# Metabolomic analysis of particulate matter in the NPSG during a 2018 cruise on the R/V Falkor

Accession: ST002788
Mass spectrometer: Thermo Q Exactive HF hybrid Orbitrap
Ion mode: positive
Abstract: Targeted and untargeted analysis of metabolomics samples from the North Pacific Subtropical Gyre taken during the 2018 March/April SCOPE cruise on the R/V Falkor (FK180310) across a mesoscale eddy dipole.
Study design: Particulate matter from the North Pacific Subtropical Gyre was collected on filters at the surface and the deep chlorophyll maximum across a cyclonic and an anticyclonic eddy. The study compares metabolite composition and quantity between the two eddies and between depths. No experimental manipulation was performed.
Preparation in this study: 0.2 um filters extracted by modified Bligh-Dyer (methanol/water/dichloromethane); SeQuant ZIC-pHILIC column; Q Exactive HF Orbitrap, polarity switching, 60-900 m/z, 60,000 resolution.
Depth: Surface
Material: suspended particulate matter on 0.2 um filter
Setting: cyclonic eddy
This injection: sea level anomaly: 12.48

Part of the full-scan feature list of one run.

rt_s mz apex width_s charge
1261 352.876 1.0e5 31 -
1262 504.837 2.8e5 50 -
1262 480.822 2.2e5 47 -
1262 360.922 1.2e5 5 -
1262 73.532 1.6e5 20 -
1262 209.942 1.2e5 8 -
1262 103.956 1.0e5 13 -
1263 329.157 1.1e5 31 -
1263 113.071 1.0e5 5 -
1264 646.310 1.4e5 12 -
1264 426.851 1.1e5 37 -
1264 834.784 1.1e5 6 -
1264 110.072 8.9e4 5 -
1264 283.115 8.6e4 9 -
1265 546.794 2.4e5 39 -
1265 359.922 2.2e5 40 -
1265 254.932 2.0e5 48 -
1265 425.853 1.3e5 41 -
1265 226.905 9.3e4 5 -
1266 94.546 2.6e5 26 -
1266 132.102 1.3e5 12 -
1266 99.056 8.8e4 10 -
1267 158.027 1.3e5 14 -
1268 591.358 2.8e5 28 -
1268 399.874 2.7e5 46 -
1268 234.077 1.5e5 37 -
1268 832.313 1.5e5 17 -
1268 253.932 1.3e5 34 -
1268 624.831 1.2e5 5 -
1268 91.055 8.3e4 7 -
1269 622.859 1.5e5 12 -
1269 551.338 1.1e5 9 -
1269 271.115 1.0e5 9 -
1270 60.045 3.2e5 62 -
1270 560.358 2.3e5 23 -
1270 102.034 2.3e5 18 -
1270 865.286 1.9e5 21 -
1270 666.822 1.8e5 19 -
1270 677.312 1.7e5 15 -
1270 571.349 1.5e5 24 -
